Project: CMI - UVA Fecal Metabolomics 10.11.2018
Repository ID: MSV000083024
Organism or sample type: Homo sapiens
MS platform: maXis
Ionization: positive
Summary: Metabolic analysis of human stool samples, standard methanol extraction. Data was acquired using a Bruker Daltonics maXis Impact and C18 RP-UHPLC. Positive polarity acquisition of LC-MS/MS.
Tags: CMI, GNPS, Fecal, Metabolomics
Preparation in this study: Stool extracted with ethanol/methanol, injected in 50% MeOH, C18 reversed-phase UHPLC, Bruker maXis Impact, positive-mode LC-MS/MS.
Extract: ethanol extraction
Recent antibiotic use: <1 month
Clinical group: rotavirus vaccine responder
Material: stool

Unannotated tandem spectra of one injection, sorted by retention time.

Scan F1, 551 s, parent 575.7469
mzs: [108.0856, 175.1348, 117.0928, 99.0799, 81.0315, 87.0436, 166.1291, 505.3451, 137.1086, 157.1191, 186.1230, 447.2974, 563.3677, 215.1477]
intensities: [999, 821, 760, 643, 550, 529, 505, 505, 473, 404, 353, 330, 303, 298]

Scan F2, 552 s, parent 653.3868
mzs: [653.3880, 337.1060, 311.2936, 338.1131, 264.2715, 651.5660, 651.4330, 309.2808, 266.2608, 577.5399, 263.2314, 215.1449, 139.0355, 277.0392]
intensities: [999, 551, 150, 120, 99, 91, 67, 58, 50, 45, 42, 39, 37, 37]

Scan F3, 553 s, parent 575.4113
mzs: [575.4183, 117.0924, 108.0859, 175.1369, 233.1737, 195.1487, 81.0274, 99.0796, 573.4029, 118.0949, 97.0662, 157.1223, 137.1087, 176.1389]
intensities: [999, 875, 746, 516, 469, 406, 387, 378, 373, 349, 339, 335, 301, 296]

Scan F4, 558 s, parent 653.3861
mzs: [653.3935, 337.1070, 312.2987, 355.2677, 111.0433, 651.3496, 634.5747, 137.0081, 338.1002, 650.4611, 225.0409, 232.0934, 413.2251, 243.0168]
intensities: [999, 659, 102, 97, 86, 80, 70, 69, 69, 64, 60, 60, 59, 57]

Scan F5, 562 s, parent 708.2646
mzs: [667.2358, 668.2482, 383.0824, 708.2659, 669.2332, 365.1358, 651.1957, 333.0317, 433.1159, 227.1998, 157.1026, 706.1522, 670.2358, 463.0647]
intensities: [999, 581, 384, 374, 367, 267, 258, 225, 205, 191, 190, 190, 186, 181]

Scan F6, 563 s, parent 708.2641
mzs: [667.2384, 669.2332, 299.0257, 651.2054, 668.2469, 365.1392, 708.2574, 383.0785, 333.0357, 81.0311, 175.1141, 333.0651, 706.4600, 301.0232]
intensities: [999, 526, 344, 327, 298, 254, 254, 237, 197, 175, 163, 157, 138, 131]

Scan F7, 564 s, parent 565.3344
mzs: [565.3363, 264.2713, 282.2779, 310.3124, 299.3065, 262.2512, 311.3106, 544.5107, 265.2726, 123.0400, 308.2903, 109.1047, 97.0659, 563.5089]
intensities: [999, 277, 239, 140, 109, 105, 97, 87, 68, 55, 54, 53, 50, 48]

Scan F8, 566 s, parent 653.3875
mzs: [653.3914, 337.1053, 651.5567, 265.2748, 338.1106, 651.5106, 632.6407, 264.2661, 335.2634, 155.0306, 218.9821, 222.2014, 89.0582, 121.0645]
intensities: [999, 324, 103, 81, 81, 57, 51, 50, 47, 46, 44, 41, 40, 40]

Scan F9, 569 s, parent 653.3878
mzs: [653.3912, 337.1062, 265.2733, 264.2708, 183.0996, 137.0997, 651.5469, 266.2753, 496.2668, 310.2858, 79.0501, 137.1370, 351.2670, 210.1251]
intensities: [999, 367, 121, 80, 61, 60, 57, 54, 49, 48, 47, 45, 45, 43]

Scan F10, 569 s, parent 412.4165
mzs: [412.4195, 394.4034, 410.3512, 119.0864, 359.3765, 97.1011, 395.4132, 410.4494, 103.0375, 365.0979, 81.0738, 177.0026, 121.0995, 253.1048]
intensities: [999, 380, 271, 267, 248, 236, 201, 201, 194, 190, 174, 159, 147, 147]

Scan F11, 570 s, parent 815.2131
mzs: [356.0741, 264.2690, 299.0653, 355.0693, 239.0951, 117.0919, 149.0430, 813.6306, 266.9973, 285.0124, 326.9627, 794.6853, 813.6791, 225.0400]
intensities: [999, 987, 733, 631, 618, 594, 569, 434, 430, 426, 295, 282, 274, 270]

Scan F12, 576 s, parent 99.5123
mzs: [97.0085, 88.0047, 79.0008, 88.9054]
intensities: [999, 469, 166, 119]

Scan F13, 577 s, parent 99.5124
mzs: [97.0094, 88.0042, 98.0070, 89.0016, 78.9987]
intensities: [999, 426, 310, 209, 105]

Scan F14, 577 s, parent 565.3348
mzs: [565.3363, 282.2857, 310.3085, 154.1248, 281.2970, 283.2826, 262.2545, 280.2567, 284.2959, 563.5311, 229.2371, 217.0943, 85.0998, 124.0889]
intensities: [999, 139, 135, 70, 66, 64, 59, 58, 52, 50, 45, 41, 40, 39]

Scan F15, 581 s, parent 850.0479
mzs: [808.0059, 227.9267, 175.9879, 154.9978, 543.9661, 675.9771, 265.2557, 693.9855, 809.0213, 266.2632, 563.9688, 215.1468, 193.0817, 246.9238]
intensities: [999, 143, 108, 104, 104, 96, 95, 88, 82, 79, 72, 70, 69, 68]

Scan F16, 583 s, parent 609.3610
mzs: [609.3652, 108.0870, 175.1319, 117.0883, 97.0667, 137.1081, 99.0792, 133.1031, 215.1846, 357.2802, 81.0663, 195.1423, 367.2310, 607.4033]
intensities: [999, 140, 90, 88, 69, 69, 65, 57, 56, 53, 50, 47, 47, 47]

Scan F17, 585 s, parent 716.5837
mzs: [357.2809, 358.2841, 229.1940, 161.1305, 149.1317, 135.1180, 247.1729, 275.2065, 81.0704, 119.0845, 163.1519, 713.5537, 716.5794, 339.2661]
intensities: [999, 221, 149, 133, 130, 120, 113, 80, 70, 68, 66, 63, 62, 60]

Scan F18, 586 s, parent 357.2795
mzs: [357.2837, 81.0705, 105.0692, 355.2818, 215.1766, 95.0855, 175.1435, 221.1570, 216.1879, 150.1355, 119.0828, 195.8789, 108.0904, 123.0755]
intensities: [999, 258, 232, 220, 195, 175, 175, 175, 172, 169, 163, 146, 132, 132]

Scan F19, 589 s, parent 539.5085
mzs: [264.2695, 265.2684, 520.5110, 282.2809, 257.2484, 502.5031, 95.0850, 521.5162, 252.2701, 239.2387, 283.2813, 266.2636, 83.0839, 236.2385]
intensities: [999, 254, 232, 225, 90, 69, 60, 59, 58, 52, 46, 46, 46, 42]

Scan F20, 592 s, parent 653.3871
mzs: [653.3878, 264.2697, 337.1063, 633.6459, 265.2717, 252.2673, 282.2791, 632.6399, 130.9956, 189.0022, 339.1900, 607.3759, 357.0329, 207.0259]
intensities: [999, 276, 169, 138, 125, 80, 78, 65, 54, 51, 49, 49, 47, 47]

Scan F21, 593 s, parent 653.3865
mzs: [653.3867, 264.2689, 337.1078, 633.6406, 632.6331, 339.1835, 265.2733, 282.2785, 614.6307, 254.2808, 651.4594, 189.0044, 365.1314, 95.0481]
intensities: [999, 634, 392, 133, 117, 82, 81, 70, 58, 49, 45, 45, 43, 42]

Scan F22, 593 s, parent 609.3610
mzs: [609.3579, 590.5854, 264.2678, 236.2384, 325.0308, 203.1836, 237.2388, 195.1006, 223.0948, 132.1075, 159.0026, 139.0814, 544.2488, 265.2809]
intensities: [999, 83, 69, 63, 51, 49, 49, 45, 44, 43, 41, 40, 35, 33]

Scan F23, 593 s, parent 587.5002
mzs: [587.5059, 585.4833, 95.0866, 221.1820, 277.2173, 121.0997, 163.1454, 528.4594, 585.3016, 293.2119, 185.9570, 97.1002, 207.0449, 147.1190]
intensities: [999, 123, 116, 107, 97, 87, 74, 67, 64, 62, 59, 58, 58, 55]

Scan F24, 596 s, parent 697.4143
mzs: [697.4144, 132.1028, 383.1645, 447.2145, 365.1562, 651.4090, 211.0276, 137.1071, 383.2306, 143.0918, 184.9541, 410.3317, 694.8778, 689.3689]
intensities: [999, 82, 50, 49, 46, 46, 42, 41, 41, 41, 40, 40, 40, 38]

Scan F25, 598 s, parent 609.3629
mzs: [609.3631, 250.2540, 359.1665, 322.2404, 110.1082, 264.2647, 590.6082, 236.2387, 288.1184, 497.2352, 606.5054, 135.0003, 136.0942, 272.2444]
intensities: [999, 69, 64, 51, 46, 44, 44, 43, 43, 40, 35, 35, 34, 31]

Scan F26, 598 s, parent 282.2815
mzs: [261.8971, 233.9065, 115.9653, 192.8739, 282.2855, 228.9016, 220.8677, 243.8853, 83.0879, 181.1299, 279.9081, 80.9475, 130.1294, 179.1043]
intensities: [999, 457, 292, 284, 284, 277, 254, 247, 198, 195, 187, 168, 153, 153]

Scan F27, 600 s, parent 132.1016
mzs: [86.0951, 132.1022, 121.9652, 97.0112, 115.9644, 106.0059, 89.0025, 99.0050, 86.9420, 98.0049, 105.9529, 117.9661, 103.9543, 123.9674]
intensities: [999, 752, 377, 137, 111, 72, 70, 65, 58, 58, 58, 58, 55, 53]
